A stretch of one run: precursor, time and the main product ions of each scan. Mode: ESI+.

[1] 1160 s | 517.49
165.93;5 / 199.00;20 / 221.15;9 / 240.06;7 / 291.29;8 / 319.04;33 / 329.26;20 / 341.21;26 / 342.05;8 / 357.23;11 / 371.79;5 / 417.15;5 / 457.39;52 / 458.37;13 / 479.62;5 / 481.28;5 / 485.35;7 / 496.90;9 / 499.40;22 / 500.22;16 / 507.87;6 / 517.34;100

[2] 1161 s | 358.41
105.95;2 / 190.96;2 / 258.10;100 / 276.14;11 / 340.24;97 / 341.24;29 / 358.31;5

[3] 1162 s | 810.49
444.06;5 / 533.55;7 / 534.20;24 / 535.16;8 / 582.45;5 / 597.53;5 / 608.11;5 / 640.28;10 / 648.34;9 / 668.12;11 / 692.18;8 / 727.85;100 / 728.89;15 / 730.02;5 / 750.52;5 / 751.42;20 / 752.48;5 / 773.51;9 / 777.14;5 / 778.00;6 / 791.28;6 / 792.39;12

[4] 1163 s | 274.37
80.74;15 / 82.90;6 / 94.92;21 / 96.87;16 / 99.94;2 / 108.97;27 / 113.97;2 / 122.90;33 / 127.84;3 / 137.00;7 / 141.97;5 / 156.00;4 / 178.97;12 / 196.10;98 / 232.14;100 / 238.16;46 / 239.18;3

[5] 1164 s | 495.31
160.72;10 / 176.88;26 / 188.80;12 / 212.82;15 / 220.86;23 / 228.97;21 / 238.96;13 / 256.83;39 / 282.99;23 / 300.94;88 / 307.34;15 / 326.99;100 / 363.31;10 / 407.11;17 / 435.29;56 / 436.34;10 / 450.54;14 / 451.34;20 / 457.33;13 / 477.03;26 / 483.52;11 / 486.48;9

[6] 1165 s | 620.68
499.09;3 / 513.28;4 / 514.36;4 / 515.38;2 / 516.09;3 / 527.39;2 / 529.20;11 / 534.24;5 / 543.40;24 / 544.13;100 / 545.21;8 / 547.47;2 / 557.36;26 / 559.24;3 / 561.18;33 / 562.20;11 / 575.34;3 / 576.58;2 / 577.26;5 / 589.29;3 / 602.27;6 / 603.33;24

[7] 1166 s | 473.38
144.05;4 / 191.14;3 / 203.30;6 / 219.17;3 / 221.10;100 / 236.24;4 / 259.20;5 / 277.08;15 / 293.27;3 / 303.12;3 / 305.40;3 / 338.13;3 / 353.15;4 / 357.63;3 / 400.85;6 / 413.28;3 / 419.37;3 / 437.12;5 / 454.50;8 / 455.31;42 / 459.38;8 / 473.24;14

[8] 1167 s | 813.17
239.19;2 / 257.18;11 / 313.13;11 / 331.25;7 / 349.11;4 / 539.05;8 / 557.06;8 / 569.39;6 / 575.29;6 / 587.22;100 / 759.23;2 / 777.40;3 / 794.35;5 / 795.28;8

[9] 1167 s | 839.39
347.28;5 / 365.22;18 / 497.27;100 / 498.22;11 / 582.44;3 / 583.26;68 / 584.30;9 / 610.17;3 / 611.25;3 / 612.33;3 / 613.50;5 / 627.24;5 / 628.45;3 / 658.32;4 / 677.42;6 / 740.62;3 / 769.41;4 / 794.73;3 / 801.28;3 / 802.33;3 / 820.26;5 / 821.34;22

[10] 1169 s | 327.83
119.04;8 / 144.95;7 / 145.86;8 / 146.94;14 / 163.05;14 / 172.07;24 / 172.98;12 / 185.90;23 / 193.26;15 / 200.06;17 / 204.88;22 / 206.20;8 / 208.10;8 / 221.02;11 / 221.77;7 / 229.24;6 / 251.80;7 / 271.25;7 / 282.22;10 / 291.97;100 / 310.22;13 / 321.41;8

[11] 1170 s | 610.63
345.18;4 / 354.75;4 / 375.34;4 / 491.46;4 / 494.36;5 / 511.33;5 / 520.49;4 / 521.13;6 / 523.34;14 / 532.65;18 / 536.41;4 / 537.24;5 / 560.35;3 / 565.63;17 / 566.27;76 / 567.46;21 / 572.28;5 / 578.05;100 / 578.94;8 / 592.19;33 / 593.09;17 / 593.96;7

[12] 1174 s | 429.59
149.67;22 / 183.65;13 / 215.05;17 / 265.23;16 / 290.35;14 / 300.49;23 / 310.50;24 / 347.35;65 / 363.24;17 / 368.32;27 / 369.17;55 / 370.24;13 / 383.28;14 / 385.48;14 / 401.24;16 / 402.28;19 / 410.89;73 / 411.65;24 / 414.18;41 / 415.25;100 / 419.61;37 / 429.42;75

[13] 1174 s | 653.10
371.07;16 / 392.15;5 / 393.01;11 / 410.17;8 / 411.01;19 / 412.06;7 / 452.71;4 / 474.73;6 / 489.08;5 / 490.23;6 / 491.04;17 / 492.14;59 / 492.96;100 / 569.97;14 / 571.01;86 / 571.95;16 / 572.86;8 / 593.02;4 / 621.20;35 / 625.13;4 / 634.14;28 / 635.19;12

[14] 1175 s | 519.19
218.95;3 / 221.03;100 / 222.07;9 / 264.73;2 / 277.05;6 / 299.16;3 / 317.05;7 / 349.05;4 / 399.08;6 / 402.99;2 / 419.12;3 / 483.13;3 / 500.38;12 / 501.05;26

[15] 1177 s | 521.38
184.93;5 / 221.15;6 / 222.08;5 / 223.01;5 / 295.20;4 / 333.18;7 / 341.05;20 / 342.17;3 / 359.15;4 / 421.13;13 / 422.24;4 / 461.28;3 / 477.12;5 / 503.10;100 / 504.11;15

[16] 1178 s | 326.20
99.88;13 / 109.03;4 / 135.05;2 / 190.95;35 / 208.03;52 / 244.23;7 / 290.17;100 / 308.11;2

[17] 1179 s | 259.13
108.87;6 / 118.87;14 / 122.99;7 / 132.89;7 / 135.03;5 / 136.92;8 / 144.94;10 / 157.15;8 / 158.96;27 / 161.10;9 / 171.15;36 / 173.00;12 / 175.02;100 / 177.13;10 / 184.92;30 / 189.06;12 / 198.98;10 / 201.05;29 / 203.06;8 / 215.01;10 / 217.07;9 / 241.08;95

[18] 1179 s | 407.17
132.35;3 / 133.01;54 / 150.89;4 / 176.96;15 / 195.08;7 / 212.77;11 / 220.90;10 / 239.02;100 / 243.04;3 / 256.93;24 / 295.41;2 / 300.92;34 / 319.04;6 / 362.98;11 / 375.47;3 / 389.32;4 / 397.64;2 / 407.09;32

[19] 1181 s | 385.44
145.67;4 / 161.14;15 / 173.03;4 / 187.28;6 / 226.91;5 / 252.57;14 / 257.04;9 / 273.84;4 / 292.02;7 / 297.39;4 / 314.19;9 / 327.96;5 / 340.65;9 / 349.29;15 / 349.92;6 / 355.83;6 / 356.78;8 / 366.91;25 / 367.51;17 / 370.31;13 / 382.97;9 / 385.28;100

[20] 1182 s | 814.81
500.29;17 / 509.46;13 / 538.98;12 / 588.55;12 / 589.56;25 / 608.31;14 / 652.61;20 / 668.15;13 / 699.43;12 / 714.29;32 / 724.51;18 / 737.22;14 / 755.47;20 / 769.59;18 / 771.22;12 / 777.20;15 / 778.43;43 / 779.60;15 / 781.62;24 / 795.88;50 / 796.49;100 / 797.38;21

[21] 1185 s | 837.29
373.14;5 / 561.09;6 / 579.09;19 / 581.09;16 / 599.10;25 / 611.37;100 / 629.24;2 / 665.07;4 / 755.43;3 / 783.13;21 / 801.16;47 / 818.20;5 / 819.09;7

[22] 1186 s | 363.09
132.89;25 / 150.85;6 / 176.91;16 / 194.99;100 / 212.74;5 / 256.41;3 / 257.02;20 / 300.89;16 / 318.92;2 / 345.33;8 / 346.39;2 / 348.23;3 / 363.12;35

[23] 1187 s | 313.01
90.69;11 / 96.87;8 / 109.10;10 / 148.88;42 / 156.90;9 / 184.90;9 / 193.06;8 / 196.88;14 / 198.82;8 / 204.73;100 / 211.04;7 / 225.06;9 / 238.58;13 / 244.70;8 / 257.18;9 / 263.16;78 / 267.48;7 / 268.31;19 / 277.41;17 / 280.98;71 / 294.96;10 / 304.08;8

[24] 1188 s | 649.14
336.19;15 / 437.31;15 / 487.13;19 / 488.90;95 / 517.20;23 / 549.26;21 / 559.13;29 / 568.97;100 / 570.37;21 / 571.88;21 / 573.28;70 / 588.43;27 / 589.18;18 / 602.36;22 / 604.64;18 / 605.29;21 / 612.63;16 / 616.43;14 / 617.56;22 / 621.78;14 / 630.22;58 / 631.27;39

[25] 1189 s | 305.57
90.80;13 / 91.89;11 / 212.10;47 / 213.13;100 / 214.20;7

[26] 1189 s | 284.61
84.98;5 / 85.85;2 / 87.86;100 / 88.87;4 / 101.97;33 / 154.10;2 / 159.09;3 / 214.17;2 / 216.65;6 / 221.28;2 / 227.34;2 / 240.25;4 / 247.23;7 / 256.06;8 / 256.89;4 / 266.17;4 / 267.20;6 / 275.13;12 / 275.76;18

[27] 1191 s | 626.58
311.11;14 / 315.27;13 / 340.64;17 / 341.50;17 / 478.55;9 / 499.15;12 / 522.31;37 / 539.35;82 / 540.08;21 / 549.47;8 / 566.14;38 / 566.84;7 / 567.46;10 / 582.22;45 / 583.04;8 / 590.96;7 / 593.92;8 / 594.71;10 / 596.23;17 / 608.24;100 / 609.32;44 / 611.38;10

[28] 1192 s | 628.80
222.48;7 / 364.57;10 / 374.56;8 / 416.46;22 / 424.28;10 / 474.26;10 / 485.22;10 / 487.17;7 / 498.30;12 / 527.07;7 / 568.45;7 / 570.03;8 / 571.11;19 / 581.95;10 / 583.08;13 / 584.22;20 / 585.31;28 / 592.56;12 / 596.70;11 / 597.39;10 / 610.32;100 / 611.41;16

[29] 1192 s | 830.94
434.18;8 / 549.36;10 / 555.33;7 / 575.22;16 / 582.55;7 / 603.31;10 / 603.95;17 / 659.39;61 / 669.41;17 / 677.05;9 / 693.84;7 / 712.33;7 / 731.34;12 / 733.34;10 / 748.18;7 / 771.09;7 / 785.77;10 / 786.60;19 / 787.50;10 / 795.49;14 / 812.36;100 / 813.44;55

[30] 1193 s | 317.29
94.88;4 / 95.95;3 / 99.78;4 / 100.89;2 / 108.88;4 / 110.00;4 / 123.26;3 / 124.02;3 / 179.87;3 / 196.06;38 / 197.15;100 / 198.33;3 / 232.96;2 / 234.11;30 / 235.13;67 / 236.13;2 / 279.20;17

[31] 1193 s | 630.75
200.06;21 / 311.21;23 / 359.24;18 / 374.10;23 / 388.88;22 / 392.05;21 / 406.28;17 / 420.38;20 / 421.89;22 / 474.19;69 / 503.20;20 / 511.47;100 / 545.42;18 / 551.34;62 / 562.63;24 / 583.57;24 / 594.48;25 / 595.21;22 / 598.84;32 / 602.03;20 / 602.91;19 / 613.40;29

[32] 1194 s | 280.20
82.67;4 / 96.70;5 / 108.90;4 / 118.95;14 / 120.87;4 / 122.98;7 / 126.83;4 / 127.93;11 / 134.83;6 / 149.17;7 / 152.08;6 / 153.61;4 / 164.86;6 / 168.20;8 / 170.86;5 / 172.93;2 / 197.92;18 / 221.20;7 / 245.29;41 / 255.27;15 / 263.12;100 / 280.28;4

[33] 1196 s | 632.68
206.97;10 / 317.47;11 / 353.04;9 / 402.78;23 / 430.38;20 / 450.45;30 / 452.97;29 / 502.15;19 / 519.51;9 / 531.10;13 / 531.76;47 / 534.37;22 / 552.42;9 / 561.10;26 / 564.38;32 / 572.55;13 / 587.06;16 / 589.12;29 / 614.33;100 / 615.32;14 / 616.09;17 / 619.27;20

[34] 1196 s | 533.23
177.00;4 / 203.17;6 / 221.04;100 / 221.98;4 / 237.10;3 / 248.32;2 / 265.54;7 / 276.74;5 / 277.34;10 / 299.34;3 / 317.24;11 / 371.01;4 / 372.93;3 / 381.49;9 / 396.64;7 / 415.22;5 / 463.60;8 / 473.91;5 / 489.23;5 / 490.54;6 / 511.76;4 / 515.17;46

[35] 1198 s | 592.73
222.57;3 / 327.96;2 / 334.39;9 / 352.19;53 / 354.10;3 / 391.95;4 / 457.49;3 / 477.70;3 / 500.89;3 / 501.67;3 / 532.45;13 / 533.19;15 / 549.23;7 / 550.09;3 / 556.34;4 / 574.23;100 / 575.27;21

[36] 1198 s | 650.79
335.43;5 / 336.09;16 / 337.12;20 / 380.38;4 / 390.04;6 / 452.28;8 / 470.15;9 / 487.31;41 / 488.23;100 / 490.96;13 / 492.78;19 / 516.08;5 / 535.32;4 / 543.85;4 / 546.30;6 / 557.17;5 / 569.01;6 / 571.07;4 / 576.39;4 / 578.00;5 / 632.46;8 / 633.29;27

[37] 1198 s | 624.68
494.30;2 / 521.24;25 / 522.03;4 / 523.52;2 / 537.55;21 / 538.37;100 / 549.36;3 / 564.62;6 / 565.24;56 / 566.22;11 / 581.28;46 / 592.88;3 / 597.27;4 / 607.24;98

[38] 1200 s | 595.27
226.94;17 / 243.04;7 / 283.03;8 / 303.45;14 / 307.39;8 / 330.92;20 / 353.23;7 / 354.27;22 / 355.17;7 / 370.23;8 / 380.36;9 / 438.46;9 / 463.29;16 / 509.49;27 / 522.18;6 / 534.07;30 / 538.37;9 / 560.64;7 / 567.36;14 / 576.06;54 / 577.19;100 / 585.75;8

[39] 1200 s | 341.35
172.96;11 / 341.06;100

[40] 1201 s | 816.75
259.40;21 / 313.19;45 / 314.16;23 / 468.44;14 / 503.21;16 / 506.19;33 / 539.17;34 / 540.24;53 / 578.35;18 / 584.16;14 / 590.28;100 / 627.39;19 / 641.59;13 / 704.44;13 / 748.85;17 / 754.58;14 / 762.01;20 / 773.72;17 / 780.30;44 / 789.44;38 / 797.86;65 / 798.49;32

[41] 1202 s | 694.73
208.89;10 / 259.17;6 / 314.35;7 / 354.00;11 / 382.44;17 / 383.20;8 / 392.78;8 / 399.12;13 / 420.06;12 / 475.14;14 / 522.54;9 / 612.42;17 / 616.17;13 / 618.42;10 / 625.38;22 / 630.49;25 / 634.11;6 / 636.53;100 / 637.43;36 / 662.48;10 / 676.37;44 / 677.50;10

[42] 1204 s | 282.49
82.73;11 / 83.83;10 / 84.94;6 / 198.15;35 / 199.11;65 / 200.19;100 / 264.95;5

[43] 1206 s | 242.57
70.82;16 / 71.81;8 / 80.14;6 / 84.89;100 / 95.23;4 / 105.13;5 / 145.39;14 / 172.87;9 / 175.28;4 / 183.24;15 / 186.14;3 / 214.49;13 / 215.52;4 / 224.17;6 / 225.11;2 / 242.32;14

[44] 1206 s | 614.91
280.25;2 / 339.14;2 / 356.21;6 / 357.07;2 / 358.22;2 / 360.10;3 / 374.13;25 / 398.03;6 / 399.05;4 / 498.34;2 / 522.32;2 / 578.22;4 / 596.24;100 / 597.34;40

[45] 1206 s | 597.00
199.02;12 / 260.83;10 / 278.69;14 / 281.27;11 / 283.32;100 / 311.65;14 / 312.37;15 / 316.42;22 / 340.44;72 / 341.51;8 / 344.13;12 / 346.33;10 / 354.11;8 / 357.17;8 / 448.39;12 / 461.63;8 / 463.91;8 / 521.02;14 / 565.20;23 / 567.23;10 / 578.25;60 / 579.39;41

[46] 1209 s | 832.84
358.88;25 / 555.08;26 / 561.21;44 / 570.27;80 / 581.08;53 / 588.46;35 / 597.25;51 / 605.91;41 / 670.25;74 / 690.09;26 / 701.22;25 / 706.85;35 / 708.02;34 / 724.95;33 / 759.55;24 / 761.12;33 / 765.18;29 / 795.46;40 / 796.47;54 / 801.32;61 / 813.89;52 / 814.92;100

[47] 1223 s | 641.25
207.13;5 / 209.01;7 / 221.14;10 / 273.34;6 / 275.05;5 / 323.23;7 / 343.12;5 / 355.09;7 / 359.25;6 / 365.12;5 / 377.07;8 / 401.04;6 / 507.24;5 / 535.04;5 / 545.22;6 / 549.20;100 / 563.34;18 / 581.36;20 / 605.41;6 / 608.34;9 / 622.15;19 / 623.24;54

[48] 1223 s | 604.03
466.56;8 / 484.21;7 / 485.42;9 / 499.26;23 / 500.22;19 / 501.33;23 / 517.21;18 / 525.02;8 / 527.28;100 / 528.34;14 / 529.29;34 / 541.16;7 / 543.21;24 / 544.25;22 / 545.39;42 / 546.23;18 / 559.29;27 / 560.16;10 / 561.42;11 / 585.19;28 / 586.18;12 / 587.07;12

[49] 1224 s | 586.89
231.17;3 / 273.88;4 / 313.20;7 / 371.22;3 / 390.35;4 / 415.22;4 / 443.48;8 / 461.24;33 / 462.41;22 / 466.41;6 / 467.13;3 / 497.31;4 / 508.32;4 / 511.38;4 / 527.14;10 / 543.30;8 / 550.47;4 / 554.28;8 / 555.20;9 / 559.21;5 / 568.25;100 / 569.27;81

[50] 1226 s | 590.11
277.11;13 / 315.06;17 / 352.19;26 / 487.48;11 / 499.23;13 / 528.73;14 / 529.35;100 / 530.33;58 / 531.26;100 / 532.18;13 / 533.95;16 / 545.29;23 / 546.61;34 / 548.71;17 / 557.22;23 / 558.78;12 / 559.40;16 / 561.53;13 / 562.34;17 / 566.84;24 / 571.24;43 / 572.23;65

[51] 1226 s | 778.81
333.28;15 / 362.48;23 / 410.90;14 / 438.46;14 / 465.46;13 / 468.13;19 / 511.75;29 / 515.01;21 / 518.58;17 / 522.95;17 / 532.09;18 / 579.11;27 / 655.63;14 / 656.71;27 / 659.66;14 / 678.16;18 / 704.35;14 / 719.40;15 / 746.50;79 / 747.47;15 / 760.34;100 / 761.28;41

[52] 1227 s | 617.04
222.05;20 / 239.10;13 / 309.14;9 / 330.45;13 / 375.34;10 / 472.36;10 / 475.10;8 / 501.41;8 / 510.14;11 / 517.43;9 / 541.18;14 / 542.31;10 / 543.30;57 / 553.24;16 / 558.30;36 / 580.26;17 / 581.28;23 / 584.08;18 / 585.20;12 / 598.15;100 / 599.13;58 / 607.41;39

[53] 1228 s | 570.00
175.18;4 / 183.16;4 / 209.12;4 / 221.09;4 / 224.30;4 / 291.09;3 / 303.11;4 / 313.23;4 / 363.44;3 / 374.55;3 / 376.19;3 / 415.31;4 / 416.43;5 / 428.47;3 / 429.19;3 / 444.67;4 / 476.43;25 / 477.24;100 / 533.32;4 / 551.26;27 / 552.41;11 / 554.42;3

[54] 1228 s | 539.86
421.43;4 / 422.40;4 / 423.42;5 / 437.24;9 / 438.32;7 / 448.32;4 / 451.39;16 / 452.33;7 / 466.21;23 / 467.26;7 / 477.37;86 / 478.35;35 / 494.53;11 / 495.36;100 / 496.44;38 / 503.36;26 / 504.48;9 / 510.19;39 / 511.23;26 / 521.24;81 / 522.29;34 / 524.23;5

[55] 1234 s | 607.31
334.15;4 / 352.09;14 / 353.19;4 / 531.25;5 / 532.30;2 / 547.25;100 / 548.25;44 / 549.23;7 / 575.17;5 / 588.25;39 / 589.25;42

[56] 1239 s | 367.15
119.09;5 / 144.95;4 / 159.15;4 / 171.05;3 / 199.09;4 / 209.08;21 / 213.11;4 / 223.12;3 / 227.00;13 / 265.18;7 / 269.28;5 / 284.45;7 / 289.30;3 / 291.16;5 / 293.13;3 / 307.17;7 / 322.32;11 / 339.39;4 / 341.18;4 / 349.18;27 / 350.04;3 / 367.21;100

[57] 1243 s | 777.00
331.08;9 / 334.81;10 / 402.06;8 / 498.40;23 / 548.33;7 / 558.40;7 / 603.56;11 / 613.03;7 / 626.53;9 / 635.01;29 / 698.69;11 / 708.48;17 / 717.32;9 / 718.01;9 / 739.48;14 / 740.30;19 / 741.09;7 / 743.88;35 / 745.55;12 / 747.36;7 / 758.50;100 / 759.31;27

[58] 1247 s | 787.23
340.99;3 / 351.12;3 / 533.03;3 / 550.56;3 / 551.17;24 / 559.05;5 / 561.23;100 / 576.60;2 / 577.20;27 / 754.52;2 / 768.11;4 / 769.11;3

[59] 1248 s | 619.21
250.00;6 / 258.55;6 / 484.14;5 / 492.75;8 / 501.05;17 / 515.19;9 / 516.26;12 / 528.20;6 / 544.91;63 / 546.15;23 / 547.06;11 / 549.78;13 / 554.52;8 / 560.06;100 / 573.40;7 / 582.99;26 / 587.15;10 / 587.78;6 / 591.41;7 / 600.54;30 / 601.30;41 / 610.33;7

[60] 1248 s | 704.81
366.16;4 / 492.89;10 / 511.03;8 / 512.09;5 / 519.90;6 / 532.29;7 / 559.20;12 / 560.79;6 / 592.38;4 / 611.51;4 / 632.29;31 / 637.06;100 / 638.13;26 / 639.11;7 / 641.31;30 / 642.20;8 / 646.31;4 / 647.45;4 / 686.33;4 / 687.24;4 / 688.08;9 / 689.02;4

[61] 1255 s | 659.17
225.03;9 / 239.90;7 / 323.14;13 / 354.53;10 / 402.37;13 / 447.42;15 / 497.26;13 / 498.34;29 / 499.37;13 / 549.46;9 / 558.46;18 / 560.33;7 / 567.22;10 / 581.26;24 / 602.29;14 / 608.59;16 / 622.30;15 / 623.17;32 / 626.29;14 / 640.63;46 / 641.35;100 / 649.28;7

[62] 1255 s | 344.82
105.84;53 / 263.33;2 / 283.34;28 / 284.25;6 / 326.20;100 / 327.26;9

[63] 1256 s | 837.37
373.21;7 / 579.01;13 / 581.18;12 / 599.16;17 / 611.36;100

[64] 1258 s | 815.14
241.02;5 / 259.06;14 / 313.12;14 / 333.10;6 / 351.20;4 / 464.89;3 / 467.05;3 / 485.05;2 / 539.17;17 / 559.21;6 / 571.39;5 / 577.11;8 / 587.34;3 / 588.52;10 / 589.21;100 / 743.28;6 / 761.43;4 / 779.38;5 / 796.72;3 / 797.43;13

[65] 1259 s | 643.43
210.19;13 / 226.09;15 / 373.37;12 / 377.26;16 / 378.18;23 / 383.03;14 / 459.36;14 / 462.19;28 / 480.42;16 / 532.52;18 / 546.37;18 / 550.39;65 / 551.22;56 / 564.26;21 / 565.27;34 / 582.35;20 / 583.37;30 / 584.34;17 / 611.11;42 / 623.50;12 / 624.38;100 / 625.28;93

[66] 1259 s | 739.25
424.12;8 / 425.48;7 / 444.23;8 / 498.18;8 / 505.06;11 / 524.20;8 / 545.29;8 / 576.42;18 / 593.06;8 / 595.39;13 / 624.57;10 / 639.30;30 / 679.51;13 / 681.42;35 / 685.93;7 / 695.52;7 / 703.25;20 / 704.38;28 / 706.34;9 / 720.50;100 / 721.32;43 / 722.25;12

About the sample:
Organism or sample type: Hyalidium penicilliforme
Mass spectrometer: LTQ Advantage Max spectrometer
Study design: Cyanobacterial strains identified as Hyalidium penicilliforme were profiled by mass spectrometry, apparently for molecular networking.
Method: LTQ Advantage Max
Dataset: Cyanobacteria, Hyalidium penicilliforme
